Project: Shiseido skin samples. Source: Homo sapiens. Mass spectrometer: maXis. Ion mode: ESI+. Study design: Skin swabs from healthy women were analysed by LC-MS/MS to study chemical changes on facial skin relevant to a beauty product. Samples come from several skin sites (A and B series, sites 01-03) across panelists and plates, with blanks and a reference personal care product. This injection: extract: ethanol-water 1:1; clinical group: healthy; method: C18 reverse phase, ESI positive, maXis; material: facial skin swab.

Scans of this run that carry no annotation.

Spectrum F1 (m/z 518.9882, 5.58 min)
mass;Intensity
507.5007;78
498.4954;41
433.9493;42
185.0738;69
184.0726;999
177.1144;57
133.0849;55
89.0573;41

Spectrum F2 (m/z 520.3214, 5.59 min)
mass;Intensity
507.4941;54
185.0756;44
184.0724;999

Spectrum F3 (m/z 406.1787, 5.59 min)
mass;Intensity
390.1818;161
389.2245;75
389.1818;298
388.1853;999
384.9788;67
384.6654;71
368.4551;65
331.8889;63
308.9097;119
306.2035;75
287.1906;90
275.0497;62
271.1945;94
231.9945;81

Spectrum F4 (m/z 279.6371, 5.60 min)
mass;Intensity
268.2556;188
263.9102;280
263.2352;188
262.9219;241
260.9451;471
257.9258;330
241.1029;330
240.0943;999
221.9258;266
184.0702;726
180.9634;234
162.9450;230
105.0674;244
84.9582;251

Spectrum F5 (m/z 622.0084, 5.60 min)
mass;Intensity
540.0128;999
530.5070;459
520.0331;588
387.3300;568
303.0304;455
274.9290;636
261.1858;503
246.9209;479
245.9360;540
191.1288;536
177.1089;890
133.0839;608
89.0617;463
87.0427;572

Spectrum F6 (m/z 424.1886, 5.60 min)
mass;Intensity
422.1710;46
408.2176;60
407.1974;275
406.1919;999
405.9411;57
405.1550;70
389.4688;41
389.1807;110
388.1881;200
269.1738;52
224.9146;41
177.0539;69
163.1102;47

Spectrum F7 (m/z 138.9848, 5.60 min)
mass;Intensity
120.9799;999
102.9693;746
98.0958;318
84.9588;344

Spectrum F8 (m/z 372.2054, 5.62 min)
mass;Intensity
370.2260;133
342.6878;98
326.3445;95
316.9127;158
289.1011;144
285.3535;123
269.2580;105
268.2674;262
257.1949;98
254.2423;121
239.1310;169
213.0471;95
162.0208;999
129.0659;119

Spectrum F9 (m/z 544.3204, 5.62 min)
mass;Intensity
542.3865;86
533.9785;80
519.1440;89
507.4961;130
466.8821;92
442.2407;122
284.9899;83
263.1575;88
227.0943;94
185.0742;106
184.0714;999
177.1095;128
133.0867;90
89.0607;105

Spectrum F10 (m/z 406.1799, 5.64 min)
mass;Intensity
398.8493;150
389.8930;125
388.1818;999
368.8782;136
365.8537;142
352.8755;116
328.2140;133
323.3405;116
303.0442;153
299.0973;128
277.0019;119
268.2637;133
239.1286;117
181.1627;159

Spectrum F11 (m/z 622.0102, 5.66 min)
mass;Intensity
603.0926;183
558.0233;180
543.6990;192
373.9561;190
368.9127;189
212.1352;200
177.1120;781
146.1019;160
133.0857;999
113.0590;177
102.0656;164
89.0583;343
87.0413;160
80.0529;163

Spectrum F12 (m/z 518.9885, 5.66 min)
mass;Intensity
511.0255;250
507.9922;404
507.4971;999
504.9984;237
499.4860;222
498.4914;253
451.4907;321
408.3419;271
368.9689;222
350.2422;219
321.9510;269
253.1304;269
229.1248;277
133.0854;250

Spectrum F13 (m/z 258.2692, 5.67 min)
mass;Intensity
256.2974;999
232.0082;446
210.0090;668
168.0933;525
167.0790;539
147.0070;431

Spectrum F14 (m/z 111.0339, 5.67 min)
mass;Intensity
91.0290;976
88.0259;999

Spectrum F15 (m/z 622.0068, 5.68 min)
mass;Intensity
596.0038;371
539.9963;545
427.2484;364
413.9709;429
393.9716;377
286.1768;371
274.9332;467
227.1030;387
147.1001;367
134.0874;574
133.0874;999
117.0894;671
103.0783;683
89.0625;629

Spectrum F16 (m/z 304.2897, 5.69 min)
mass;Intensity
302.1660;251
298.6913;63
296.9218;279
287.1210;212
284.1736;296
275.9839;66
214.2576;70
213.2352;508
212.2365;477
91.0533;999

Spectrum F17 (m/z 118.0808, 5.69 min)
mass;Intensity
118.0841;999
101.7343;24
100.0229;237

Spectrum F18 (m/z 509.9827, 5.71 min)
mass;Intensity
507.4980;999
507.2850;203
499.0053;313
498.4865;183
444.1130;215
416.8227;211
396.8453;193
372.1877;183
335.1930;165
330.3815;191
236.9512;205
177.1073;160
133.0907;223
97.0649;181

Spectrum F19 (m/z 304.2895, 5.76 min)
mass;Intensity
296.9326;999
286.2766;487
285.2997;463
263.0030;690
259.1475;715
258.9915;966
245.1287;561
242.8905;942
240.0995;146
216.1326;845
206.1085;690

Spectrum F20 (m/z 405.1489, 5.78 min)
mass;Intensity
403.2456;527
401.1219;440
389.1906;488
387.1502;999
386.7079;380
385.1490;500
383.1445;424
377.3643;412
333.1699;400
321.1640;392
303.1619;476
295.0192;416
235.0580;404
205.9194;389

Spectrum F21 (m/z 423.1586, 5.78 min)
mass;Intensity
419.0907;103
405.1595;999
402.4297;144
388.1412;115
388.0378;187
387.1564;408
369.1363;188
363.1946;179
349.1366;107
345.1480;123
301.0993;136
297.2045;118
284.1794;114
222.9695;121

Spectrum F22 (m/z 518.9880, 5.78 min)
mass;Intensity
507.5056;999
501.9982;367
490.8107;312
451.4839;445
376.2220;332
370.3766;351
353.8869;464
320.9254;340
308.7885;300
293.8669;316
149.0587;375
131.1048;379
115.0726;328
89.0619;421

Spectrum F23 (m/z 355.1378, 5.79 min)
mass;Intensity
335.8948;605
314.2243;627
305.2342;620
300.8676;562
299.8999;627
296.1079;489
289.0049;613
284.2037;474
276.8787;664
254.8690;999
234.9796;730
190.9568;452
190.9361;489
147.0804;518

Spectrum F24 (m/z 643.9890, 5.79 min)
mass;Intensity
635.6212;675
597.3329;668
561.3790;701
558.4039;649
539.3451;629
465.2575;688
444.4450;954
265.1623;889
253.2137;895
186.0946;837
168.1062;623
133.0824;999
132.0733;668
131.0735;675

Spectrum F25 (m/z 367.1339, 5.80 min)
mass;Intensity
365.2748;146
357.3793;131
349.2271;123
349.1297;154
325.1371;154
305.1993;624
288.1866;120
287.1886;527
279.1845;150
277.1613;183
261.1736;999
239.1334;119
229.0873;138
225.1500;158

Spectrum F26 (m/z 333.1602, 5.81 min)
mass;Intensity
331.1835;111
327.9241;60
314.2870;73
313.2009;54
296.3022;66
292.1298;74
267.0599;59
261.0607;86
255.8720;84
255.2180;74
254.2253;117
253.2140;999
213.9789;62
105.0334;81

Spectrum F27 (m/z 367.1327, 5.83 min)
mass;Intensity
364.9141;300
355.2486;199
334.8003;167
334.1862;208
305.1986;689
287.1899;999
279.1866;370
271.0898;199
269.1891;264
261.1790;192
241.1432;405
225.1577;529
223.1358;163
133.0635;253

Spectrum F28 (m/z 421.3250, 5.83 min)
mass;Intensity
405.1667;999
400.8436;384
387.1455;515
370.7937;416
363.3341;793
352.6718;444
344.8698;436
323.9444;428
318.2740;995
312.3850;400
297.3297;377
291.8275;444
248.9383;404
237.1668;456

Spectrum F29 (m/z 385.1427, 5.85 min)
mass;Intensity
379.3436;268
369.1556;201
368.8899;172
367.1458;999
351.2465;165
337.0457;257
287.1922;530
271.1858;185
269.1756;219
261.1750;197
259.1527;163
243.1608;270
241.1463;210
227.1073;188

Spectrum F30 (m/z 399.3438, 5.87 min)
mass;Intensity
297.2984;249
296.2945;999
